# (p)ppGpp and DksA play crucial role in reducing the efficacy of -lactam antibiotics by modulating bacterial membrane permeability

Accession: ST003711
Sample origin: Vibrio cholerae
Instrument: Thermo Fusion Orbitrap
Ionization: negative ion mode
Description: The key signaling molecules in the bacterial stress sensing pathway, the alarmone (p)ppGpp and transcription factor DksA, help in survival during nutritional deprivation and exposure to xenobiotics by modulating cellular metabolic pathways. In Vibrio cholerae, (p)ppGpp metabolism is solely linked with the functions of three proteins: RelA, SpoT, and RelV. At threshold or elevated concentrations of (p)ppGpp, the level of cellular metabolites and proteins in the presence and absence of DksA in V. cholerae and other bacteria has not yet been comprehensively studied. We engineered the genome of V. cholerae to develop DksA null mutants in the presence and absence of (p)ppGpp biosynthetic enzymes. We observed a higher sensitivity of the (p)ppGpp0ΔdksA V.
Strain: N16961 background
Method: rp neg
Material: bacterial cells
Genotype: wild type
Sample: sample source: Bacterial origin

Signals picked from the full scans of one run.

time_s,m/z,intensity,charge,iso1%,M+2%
652,306.9196,7.8e3,-,-,-
652,148.9496,7.7e3,-,-,-
652,497.0238,7.3e3,-,-,-
652,342.9997,6.8e3,-,-,-
652,299.9195,6.7e3,-,-,-
652,597.0178,6.4e3,-,-,-
652,72.9929,5.9e3,-,-,-
652,437.0036,5.8e3,-,-,-
652,511.0010,5.5e3,-,-,-
654,549.2450,3.1e4,-,-,-
654,787.4747,2.9e4,1,54,-
654,852.4992,2.8e4,1,52,-
654,759.5185,2.2e4,-,-,-
654,810.5273,2.2e4,1,54,-
654,855.4623,9.0e3,-,-,-
654,581.5266,8.5e3,-,-,-
654,878.5145,7.1e3,-,-,-
654,548.9998,6.7e3,-,-,-
654,565.0480,6.5e3,-,-,-
654,145.9307,6.4e3,-,-,-
654,255.0062,6.4e3,-,-,-
654,198.9226,6.4e3,-,-,-
654,144.0665,6.2e3,-,-,-
654,235.0000,6.0e3,-,-,-
654,495.0078,5.7e3,-,-,-
654,159.0662,5.7e3,-,-,-
654,540.9917,5.7e3,-,-,-
654,285.0169,5.5e3,-,-,-
656,310.9316,2.8e4,-,-,-
656,377.2730,2.0e4,-,-,-
656,815.5064,1.8e4,1,39,-
656,228.9906,1.4e4,-,-,-
656,774.4826,1.3e4,-,-,-
656,689.4404,1.3e4,-,-,-
656,829.4466,1.1e4,-,-,-
656,139.0763,1.1e4,-,-,-
656,775.5500,1.1e4,-,-,-
656,387.1146,9.7e3,-,-,-
656,318.9825,9.4e3,-,-,-
656,756.5552,9.1e3,-,-,-
656,920.4863,9.0e3,-,-,-
656,383.0150,8.7e3,-,-,-
656,362.9410,8.6e3,-,-,-
656,796.5115,8.1e3,-,-,-
656,731.4871,8.0e3,-,-,-
656,515.0144,7.9e3,-,-,-
656,779.5191,7.8e3,-,-,-
656,447.0077,7.8e3,-,-,-
656,148.9187,7.5e3,-,-,-
656,415.0012,7.2e3,-,-,-
656,326.9034,7.0e3,-,-,-
656,432.9918,6.4e3,-,-,-
656,426.9823,6.3e3,-,-,-
656,454.9942,6.1e3,-,-,-
656,88.0038,5.8e3,-,-,-
656,406.9958,5.7e3,-,-,-
656,550.9951,5.4e3,-,-,-
656,154.9327,5.3e3,-,-,-
656,90.0276,5.1e3,-,-,-
656,183.0074,4.9e3,-,-,-
657,316.9479,3.5e4,-,-,-
657,758.4968,1.9e4,1,54,-
657,643.4344,1.9e4,1,39,-
657,509.2886,1.5e4,-,-,-
657,247.0009,1.1e4,-,-,-
657,315.0073,8.9e3,-,-,-
657,459.3272,8.1e3,-,-,-
657,533.0047,7.6e3,-,-,-
657,547.0205,7.1e3,-,-,-
657,178.9489,7.0e3,-,-,-
657,388.9855,6.9e3,-,-,-
659,323.1899,1.9e4,-,-,-
659,146.9232,1.7e4,-,-,-
659,206.9886,7.9e3,-,-,-
659,266.9900,6.0e3,-,-,-
659,420.9920,5.5e3,-,-,-
661,143.0348,6.3e3,-,-,-
663,540.3310,1.4e4,-,-,-
663,77.1402,1.3e4,-,-,-
664,573.3317,2.4e4,-,-,-
664,323.6288,1.7e4,-,-,-
664,537.2558,1.3e4,-,-,-
666,325.2390,2.3e4,-,-,-
666,325.1297,1.9e4,-,-,-
666,81.4214,7.0e3,-,-,-
668,410.1621,2.6e4,-,-,-
668,383.1429,2.5e4,1,23,-
668,529.1466,1.8e4,-,-,-
668,673.3581,1.5e4,-,-,-
668,505.3323,1.4e4,-,-,-
668,439.1646,1.3e4,-,-,-
668,218.9884,9.5e3,-,-,-
668,451.1304,8.6e3,-,-,-
668,367.0199,8.2e3,-,-,-
668,188.9980,7.7e3,-,-,-
670,325.1108,2.7e4,-,-,-
670,455.1422,2.0e4,-,-,-
670,664.0648,8.2e3,-,-,-
670,191.9463,7.2e3,-,-,-
670,127.0147,7.0e3,-,-,-
670,242.9862,6.1e3,-,-,-
670,410.2356,5.9e3,-,-,-
671,323.6348,1.4e4,-,-,-
671,326.7453,1.4e4,-,-,-
671,389.0052,7.8e3,-,-,-
673,369.2201,2.6e4,-,-,-
673,826.4707,1.1e4,-,-,-
673,341.1795,9.6e3,-,-,-
673,713.4383,4.7e3,-,-,-
675,595.5058,2.6e4,1,43,-
675,730.5297,9.6e3,-,-,-
675,502.9948,7.7e3,-,-,-
675,253.0107,7.3e3,-,-,-
675,329.0036,6.6e3,-,-,-
675,205.0294,6.0e3,-,-,-
675,352.9843,5.4e3,-,-,-
677,187.9418,1.8e4,-,-,-
677,159.0074,1.7e4,-,-,-
677,91.0141,1.4e4,-,-,-
677,335.0138,1.1e4,-,-,-
677,218.9887,1.1e4,-,-,-
677,451.0387,9.7e3,-,-,-
677,232.9319,9.1e3,-,-,-
677,433.0116,9.1e3,-,-,-
677,356.9992,9.0e3,-,-,-
677,339.0082,8.9e3,-,-,-
677,317.0232,7.8e3,-,-,-
677,464.9981,7.7e3,-,-,-
677,420.9919,7.6e3,-,-,-
677,388.9855,7.4e3,-,-,-
677,152.9968,7.1e3,-,-,-
677,207.0051,6.8e3,-,-,-
677,317.0029,6.6e3,-,-,-
677,365.0242,6.4e3,-,-,-
677,511.0013,6.3e3,-,-,-
677,361.0098,6.1e3,-,-,-
677,397.0107,5.9e3,-,-,-
677,511.0202,5.6e3,-,-,-
677,469.0101,5.5e3,-,-,-
677,687.0084,5.4e3,-,-,-
677,411.0075,5.2e3,-,-,-
677,483.0454,5.2e3,-,-,-
677,295.0013,5.1e3,-,-,-
677,535.0203,4.5e3,-,-,-
678,702.5085,2.9e4,1,49,-
678,423.0074,2.3e4,-,-,-
678,702.4330,1.9e4,-,-,-
678,537.0166,1.4e4,-,-,-
678,284.9969,1.1e4,-,-,-
678,286.9964,1.1e4,-,-,-
678,141.0556,1.1e4,-,-,-
678,233.0044,9.2e3,-,-,-
678,333.0182,9.0e3,-,-,-
678,540.9917,8.9e3,-,-,-
678,637.0111,8.5e3,-,-,-
678,314.9882,8.1e3,-,-,-
678,549.0166,8.0e3,-,-,-
678,288.9919,8.0e3,-,-,-
678,344.9976,7.8e3,-,-,-
678,533.0049,7.5e3,-,-,-
678,669.0175,7.5e3,-,-,-
678,274.9962,7.3e3,-,-,-
678,262.9763,7.0e3,-,-,-
678,287.0125,6.9e3,-,-,-
678,722.5069,6.8e3,-,-,-
678,548.9992,6.6e3,-,-,-
678,426.9824,6.4e3,-,-,-
678,493.0108,6.4e3,-,-,-
678,487.0007,6.1e3,-,-,-
678,655.0012,6.0e3,-,-,-
678,171.0662,5.5e3,-,-,-
678,551.0137,5.1e3,-,-,-
680,391.0011,3.0e4,-,-,-
680,349.2418,2.1e4,-,-,-
680,505.0105,1.9e4,-,-,-
680,368.9996,1.3e4,-,-,-
680,351.0090,1.3e4,-,-,-
680,256.9856,1.1e4,-,-,-
680,190.9937,9.5e3,-,-,-
680,583.0386,9.1e3,-,-,-
680,449.0231,8.9e3,-,-,-
680,535.0012,7.8e3,-,-,-
680,583.0020,7.8e3,-,-,-
680,466.9957,7.6e3,-,-,-
680,337.0094,7.5e3,-,-,-
680,454.9942,7.5e3,-,-,-
680,406.9956,7.3e3,-,-,-
680,529.0109,7.3e3,-,-,-
680,597.0182,7.2e3,-,-,-
680,445.0115,6.7e3,-,-,-
680,561.0366,6.7e3,-,-,-
680,399.0262,6.4e3,-,-,-
680,207.1027,6.2e3,-,-,-
680,285.0169,6.0e3,-,-,-
680,613.0118,5.7e3,-,-,-
680,322.9774,5.7e3,-,-,-
680,401.0418,5.3e3,-,-,-
680,615.0452,5.1e3,-,-,-
682,245.0017,1.5e4,-,-,-
682,305.0232,1.4e4,-,-,-
682,601.0291,1.1e4,-,-,-
682,551.0325,9.2e3,-,-,-
682,501.0357,9.1e3,-,-,-
682,354.9835,7.9e3,-,-,-
682,579.0271,7.5e3,-,-,-
682,481.0122,7.3e3,-,-,-
682,550.9957,6.9e3,-,-,-
682,413.0051,6.9e3,-,-,-
682,557.0242,6.8e3,-,-,-
682,186.9987,6.7e3,-,-,-
682,331.0027,6.6e3,-,-,-
682,584.9981,6.6e3,-,-,-
682,665.0424,6.6e3,-,-,-
682,529.0305,6.4e3,-,-,-
682,645.0186,6.3e3,-,-,-
682,701.0236,6.1e3,-,-,-
682,394.9947,5.9e3,-,-,-
682,267.1439,5.9e3,-,-,-
682,409.0106,5.9e3,-,-,-
682,525.0176,5.6e3,-,-,-
682,72.9929,5.6e3,-,-,-
682,564.9920,5.3e3,-,-,-
682,519.0081,5.0e3,-,-,-
684,788.4178,1.5e4,-,-,-
684,250.9950,1.2e4,-,-,-
684,386.9899,1.2e4,-,-,-
684,401.0056,1.1e4,-,-,-
684,306.9987,9.3e3,-,-,-
684,581.0233,8.6e3,-,-,-
684,565.0115,8.4e3,-,-,-
684,599.0139,8.4e3,-,-,-
684,302.9874,7.9e3,-,-,-
684,416.9991,7.9e3,-,-,-
684,449.0057,7.3e3,-,-,-
684,595.0219,7.1e3,-,-,-
684,269.0057,7.0e3,-,-,-
684,681.0178,6.9e3,-,-,-
684,379.0009,6.8e3,-,-,-
684,663.0266,6.4e3,-,-,-
684,447.0273,6.3e3,-,-,-
684,579.0078,6.1e3,-,-,-
684,577.0112,6.1e3,-,-,-
684,629.0240,5.9e3,-,-,-
684,157.0505,5.8e3,-,-,-
684,533.0418,5.3e3,-,-,-
684,834.4232,5.2e3,-,-,-
684,631.0202,5.1e3,-,-,-
684,565.0481,5.1e3,-,-,-
686,180.9893,1.8e4,-,-,-
686,344.9792,9.1e3,-,-,-
686,289.0082,8.3e3,-,-,-
686,235.0000,7.7e3,-,-,-
686,615.0085,7.5e3,-,-,-
686,508.9856,6.5e3,-,-,-
686,545.0245,6.3e3,-,-,-
686,463.0020,5.5e3,-,-,-
687,551.2605,2.9e4,-,-,-
687,367.2491,2.6e4,-,-,-
687,319.0025,1.2e4,-,-,-
687,513.0183,9.4e3,-,-,-
687,417.0169,8.6e3,-,-,-
687,683.7114,8.2e3,-,-,-
687,693.3245,7.8e3,-,-,-
687,497.0046,6.7e3,-,-,-
687,497.0240,6.6e3,-,-,-
687,543.0085,6.5e3,-,-,-
687,371.0146,6.3e3,-,-,-
687,431.0145,6.3e3,-,-,-
687,553.0118,5.1e3,-,-,-
689,339.1230,1.1e4,-,-,-
689,174.9987,6.0e3,-,-,-
689,130.0508,4.9e3,-,-,-
691,218.9885,1.4e4,-,-,-
691,704.4872,1.3e4,1,49,-
691,688.7200,8.6e3,-,-,-
691,221.0043,6.1e3,-,-,-
691,392.9978,5.8e3,-,-,-
691,430.9954,5.8e3,-,-,-
691,581.0058,5.7e3,-,-,-
691,463.0217,5.3e3,-,-,-
692,337.0295,1.5e4,-,-,-
692,789.4211,8.0e3,-,-,-
692,572.9983,8.0e3,-,-,-
692,117.1079,7.0e3,-,-,-
692,204.9894,5.9e3,-,-,-
694,339.1422,8.3e3,-,-,-
694,257.0055,7.1e3,-,-,-
694,437.0033,7.1e3,-,-,-
694,324.9912,6.4e3,-,-,-
696,303.2001,2.7e4,-,-,-
696,435.2517,1.9e4,-,-,-
696,192.9894,1.5e4,-,-,-
696,387.0261,1.5e4,-,-,-
696,803.4763,1.3e4,-,-,-
696,251.0927,1.2e4,-,-,-
696,255.0263,1.1e4,-,-,-
696,465.0179,1.0e4,-,-,-
696,337.5439,9.6e3,-,-,-
696,340.8683,9.4e3,-,-,-
696,342.2083,9.1e3,-,-,-
696,499.0199,8.0e3,-,-,-
696,348.9928,7.8e3,-,-,-
696,287.0326,7.5e3,-,-,-
696,339.0091,6.5e3,-,-,-
696,617.0043,6.2e3,-,-,-
696,159.0662,5.7e3,-,-,-
696,267.0101,4.6e3,-,-,-
698,621.5214,3.4e4,1,39,-
698,469.0291,1.4e4,-,-,-
698,254.9899,1.4e4,-,-,-
698,385.0104,1.1e4,-,-,-
698,236.9993,8.9e3,-,-,-
698,419.0324,8.5e3,-,-,-
698,468.9925,6.7e3,-,-,-
698,287.0126,6.4e3,-,-,-
698,449.0062,5.9e3,-,-,-
699,367.2313,2.0e4,-,-,-
699,574.4227,2.0e4,-,-,-
699,440.1508,1.8e4,-,-,-
699,191.0137,1.2e4,-,-,-
699,339.1283,9.9e3,-,-,-
699,591.4134,9.3e3,-,-,-
699,91.0115,9.2e3,-,-,-
699,128.9967,9.1e3,-,-,-
699,224.9957,8.9e3,-,-,-
699,355.1951,7.7e3,-,-,-
699,227.0113,7.1e3,-,-,-
699,688.7128,5.8e3,-,-,-
699,380.9991,5.3e3,-,-,-
699,143.0348,5.2e3,-,-,-
701,469.1581,2.4e4,-,-,-
701,752.4915,1.8e4,-,-,-
701,424.1779,1.6e4,-,-,-
701,475.1749,1.5e4,-,-,-
701,200.9981,1.1e4,-,-,-
701,397.1587,1.0e4,-,-,-
701,369.0355,9.7e3,-,-,-
701,303.0074,8.7e3,-,-,-
701,537.1455,8.5e3,-,-,-
701,759.4886,7.6e3,-,-,-
701,142.9924,6.8e3,-,-,-
701,178.9937,6.3e3,-,-,-
701,266.9899,5.7e3,-,-,-
701,547.0208,5.6e3,-,-,-
701,125.0007,5.1e3,-,-,-
703,101.9336,2.9e4,-,-,-
703,802.4731,1.7e4,-,-,-
703,294.9824,1.5e4,-,-,-
703,98.9390,1.2e4,-,-,-
703,162.9987,1.2e4,-,-,-
703,272.9806,1.0e4,-,-,-
703,299.1599,8.2e3,-,-,-
703,772.4535,7.2e3,-,-,-
703,329.0038,6.6e3,-,-,-
703,499.0028,6.4e3,-,-,-
703,301.0119,6.1e3,-,-,-
703,439.0013,6.1e3,-,-,-
705,131.9442,3.3e4,-,-,-
705,218.9885,1.3e4,-,-,-
705,268.9857,1.2e4,-,-,-
705,733.5025,1.2e4,-,-,-
705,808.4223,1.1e4,-,-,-
705,418.9962,9.4e3,-,-,-
705,387.1147,9.0e3,-,-,-
705,150.9987,8.6e3,-,-,-
705,145.9234,7.4e3,-,-,-
706,353.2158,3.0e4,-,-,-
706,784.5116,2.5e4,1,55,-
706,773.4710,2.2e4,1,44,-
706,892.4553,2.0e4,-,-,-
706,954.4256,1.5e4,-,-,-
706,365.1406,1.5e4,-,-,-
706,212.9956,1.4e4,-,-,-
706,117.9189,1.3e4,-,-,-
706,336.9934,1.1e4,-,-,-
706,204.9930,8.5e3,-,-,-
706,713.4384,7.4e3,-,-,-
706,146.9873,6.9e3,-,-,-
706,774.5377,6.7e3,-,-,-
708,379.1562,3.4e4,1,19,-
708,117.9285,3.1e4,-,-,-
708,813.4902,2.4e4,1,45,-
708,168.9893,1.7e4,-,-,-
708,173.9261,1.7e4,-,-,-
708,721.5031,1.7e4,1,72,-
708,814.4391,1.4e4,-,-,-
708,118.9924,1.1e4,-,-,-
708,455.1425,9.9e3,-,-,-
708,230.9863,9.8e3,-,-,-
708,304.9868,9.8e3,-,-,-
708,128.8779,9.8e3,-,-,-
708,118.9267,9.4e3,-,-,-
708,744.5555,8.6e3,-,-,-
708,441.1268,8.0e3,-,-,-
708,461.1594,7.9e3,-,-,-
708,447.1438,7.9e3,-,-,-
708,870.4608,7.6e3,-,-,-
708,394.1751,7.5e3,-,-,-
708,852.4997,7.5e3,-,-,-
708,84.9510,7.0e3,-,-,-
